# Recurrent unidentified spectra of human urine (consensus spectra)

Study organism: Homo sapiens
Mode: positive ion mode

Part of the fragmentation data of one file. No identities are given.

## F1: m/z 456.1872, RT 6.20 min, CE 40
Mass:
177.055,221.081
Relative intensity:
0.02,1.00

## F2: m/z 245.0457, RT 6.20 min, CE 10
Mass:
147.044,165.053,173.013,178.226,181.084,193.990,217.006,221.985,226.180,227.140,227.184,245.046
Relative intensity:
0.01,0.01,0.01,0.01,0.01,0.01,0.06,0.01,0.01,0.02,0.01,1.00

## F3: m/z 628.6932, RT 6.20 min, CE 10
Mass:
415.034,416.036,447.989,510.116,619.687,628.693
Relative intensity:
0.06,0.01,0.01,0.02,0.01,1.00

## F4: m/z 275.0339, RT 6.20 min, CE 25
Mass:
84.080,121.028,134.059,179.001,190.017,196.112,197.012,208.028,209.031,215.022,226.038,227.042,234.007,244.049,249.054,250.019,252.018,253.021,261.023,270.028,271.032
Relative intensity:
0.01,0.03,0.02,0.02,0.01,0.03,0.08,0.32,0.01,0.03,1.00,0.04,0.03,0.27,0.01,0.02,0.37,0.02,0.02,0.57,0.03

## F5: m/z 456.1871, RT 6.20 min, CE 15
Mass:
187.108,221.081,280.155,397.113,456.187
Relative intensity:
0.01,0.21,0.04,0.14,1.00

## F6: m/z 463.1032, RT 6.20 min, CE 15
Mass:
116.986,134.997,205.097,219.033,221.024,237.044,239.023,239.035,257.033,281.033,281.046,299.043,299.056,300.007,341.069,343.049,343.162,344.165,403.071,421.081,445.182,463.105
Relative intensity:
0.05,0.05,0.03,0.06,0.05,0.12,0.17,0.14,0.09,0.71,0.42,0.15,0.18,0.02,0.06,0.03,0.05,0.10,1.00,0.21,0.04,0.12

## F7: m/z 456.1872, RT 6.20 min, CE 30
Mass:
221.081,280.155,397.113,456.187
Relative intensity:
1.00,0.05,0.02,0.02

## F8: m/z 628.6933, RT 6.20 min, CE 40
Mass:
131.081,260.103,281.046,287.114,296.057,299.057,299.146,301.162,327.054,340.093,356.088,358.104,373.114,375.130,379.057,380.065,387.084,391.125,440.111,441.113,467.097,510.116
Relative intensity:
0.04,0.25,0.19,0.06,0.06,0.06,0.14,0.06,0.05,0.09,0.05,0.25,0.22,0.13,0.15,0.12,0.10,0.07,1.00,0.12,0.09,0.19

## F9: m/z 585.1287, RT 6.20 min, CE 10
Mass:
281.033,299.044,403.070,421.081,585.129
Relative intensity:
0.09,0.02,1.00,0.20,0.12

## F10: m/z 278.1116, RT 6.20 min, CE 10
Mass:
128.071,190.095,234.006,236.000,254.980,254.992,259.985,272.991,278.111
Relative intensity:
0.01,0.01,0.01,0.01,0.01,0.04,0.01,0.02,1.00

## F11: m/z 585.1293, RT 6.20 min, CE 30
Mass:
98.976,116.986,134.997,153.008,177.023,188.071,195.033,213.044,219.033,221.013,237.044,239.023,255.055,257.034,281.034,287.118,299.044,301.039,319.049,343.049,343.106,361.060
Relative intensity:
0.50,1.00,0.90,0.05,0.11,0.04,0.54,0.33,0.45,0.07,1.00,0.66,0.12,0.46,0.46,0.03,0.15,0.02,0.06,0.05,0.04,0.03

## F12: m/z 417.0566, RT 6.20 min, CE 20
Mass:
127.039,181.072,241.071,241.106,360.036,378.046,399.082,417.057
Relative intensity:
0.02,0.01,0.01,0.02,0.02,0.06,0.04,1.00

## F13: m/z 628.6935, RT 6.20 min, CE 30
Mass:
115.087,131.082,188.103,260.103,281.046,299.146,327.054,358.104,368.033,373.115,375.130,379.057,380.065,387.084,391.125,415.034,440.111,441.114,451.103,467.097,510.116,511.119
Relative intensity:
0.04,0.05,0.09,0.04,0.04,0.04,0.13,0.05,0.03,0.10,0.06,0.06,0.06,0.03,0.13,0.05,1.00,0.14,0.03,0.10,0.90,0.14

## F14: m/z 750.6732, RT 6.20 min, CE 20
Mass:
70.065,187.071,189.087,205.097,226.082,257.981,283.103,286.140,287.143,343.161,356.194,367.125,384.151,395.120,400.183,412.146,413.712,613.625,613.960,614.294,687.982,750.672
Relative intensity:
0.04,0.17,0.17,0.02,0.05,0.04,0.08,0.52,0.05,0.04,0.05,0.04,0.06,0.08,0.03,0.15,0.04,0.07,0.02,0.01,0.01,1.00

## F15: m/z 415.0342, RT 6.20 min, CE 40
Mass:
119.061,151.980,157.068,162.995,163.028,163.979,169.990,178.226,178.990,179.975,190.991,193.006,206.986,209.001,221.001,231.022,233.070,270.033,288.043,298.052,300.044,327.054
Relative intensity:
0.26,0.21,0.04,0.03,0.03,0.04,0.04,0.04,0.06,0.08,0.07,0.34,0.40,1.00,0.09,0.81,0.06,0.17,0.11,0.10,0.07,0.11

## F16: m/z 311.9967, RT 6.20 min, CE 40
Mass:
56.965,98.987,116.997,135.008,160.007,162.023,178.018,180.033,180.088,180.993,188.002,196.028,196.988,198.044,205.029,206.013,208.028,224.023,231.008,232.009,242.034,249.019
Relative intensity:
0.19,0.15,0.28,0.20,0.13,0.06,0.70,0.75,0.38,0.15,0.10,0.33,0.07,0.38,0.09,0.67,0.08,1.00,0.09,0.06,0.09,0.10

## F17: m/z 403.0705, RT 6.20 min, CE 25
Mass:
56.965,72.081,98.975,116.986,134.997,153.007,177.022,195.033,213.044,215.103,219.033,221.012,227.091,227.126,237.044,239.023,255.054,257.033,281.034,301.039,319.049,343.049
Relative intensity:
0.05,0.03,0.65,1.00,0.74,0.04,0.22,0.87,0.50,0.03,0.22,0.06,0.03,0.05,0.41,0.49,0.04,0.27,0.10,0.05,0.05,0.03

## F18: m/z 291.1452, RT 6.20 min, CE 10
Mass:
291.145
Relative intensity:
1.00

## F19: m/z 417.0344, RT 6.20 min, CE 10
Mass:
205.097,233.010,234.980,237.123,241.070,241.106,252.991,254.991,295.001,316.023,329.056,357.017,373.044,394.028,417.034
Relative intensity:
0.01,0.01,0.01,0.01,0.02,0.01,0.05,0.01,0.05,0.04,0.01,0.01,0.13,0.01,1.00

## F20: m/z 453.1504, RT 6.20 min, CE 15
Mass:
114.055,128.071,277.118,453.149
Relative intensity:
0.02,1.00,0.03,0.17

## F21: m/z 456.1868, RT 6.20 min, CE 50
Mass:
145.029,177.055,206.057,221.081
Relative intensity:
0.06,0.17,0.02,1.00

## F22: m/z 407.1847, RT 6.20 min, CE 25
Mass:
60.080,83.048,85.027,118.031,130.049,130.085,144.101,146.026,148.042,185.080,186.083,190.052,218.084,230.102,231.149,232.095,260.095,278.142,289.073,302.105,306.100,407.184
Relative intensity:
0.07,0.06,0.15,0.02,0.03,0.02,0.04,0.07,0.06,0.51,0.03,0.04,0.02,0.02,0.07,0.18,0.06,0.06,0.03,0.05,0.08,1.00

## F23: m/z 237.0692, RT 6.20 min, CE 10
Mass:
77.006,94.032,195.959,196.954,214.965,219.069,237.069
Relative intensity:
0.01,0.01,0.01,0.01,0.02,0.01,1.00

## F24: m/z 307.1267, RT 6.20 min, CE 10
Mass:
290.100,307.127
Relative intensity:
0.01,1.00

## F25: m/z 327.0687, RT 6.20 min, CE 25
Mass:
70.064,85.027,89.058,98.983,114.065,133.085,137.080,151.036,152.039,152.070,165.054,169.133,181.010,183.148,187.028,199.020,216.054,234.064,243.101,259.073,309.160,327.068
Relative intensity:
0.02,0.03,0.06,0.02,0.02,0.02,0.03,1.00,0.03,0.08,0.05,0.03,0.03,0.02,0.04,0.12,0.02,0.03,0.02,0.04,0.02,0.12

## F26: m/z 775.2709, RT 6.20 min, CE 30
Mass:
291.144,292.148
Relative intensity:
1.00,0.08

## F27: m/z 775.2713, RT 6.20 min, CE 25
Mass:
291.144,292.148
Relative intensity:
1.00,0.08

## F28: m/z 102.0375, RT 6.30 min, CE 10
Mass:
79.018,88.023,97.008,97.029,102.037
Relative intensity:
0.01,0.07,0.01,0.01,1.00

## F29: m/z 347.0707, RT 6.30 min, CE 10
Mass:
55.939,68.955,95.088,97.968,136.053,167.799,171.065,171.102,188.147,229.015,270.704,283.073,311.055,324.001,324.019,329.059,347.070
Relative intensity:
0.01,0.01,0.01,0.01,0.01,0.01,0.01,0.02,0.01,0.01,0.01,0.02,0.01,0.02,0.02,0.01,1.00

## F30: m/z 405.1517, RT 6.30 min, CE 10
Mass:
61.040,94.123,114.066,121.164,139.945,140.889,150.036,151.076,237.072,243.079,244.076,247.064,274.105,286.140,321.815,323.659,323.684,325.754,387.190
Relative intensity:
0.09,0.02,0.03,0.02,0.02,0.02,0.02,1.00,0.03,0.02,0.01,0.02,0.02,0.03,0.02,0.02,0.01,0.02,0.06
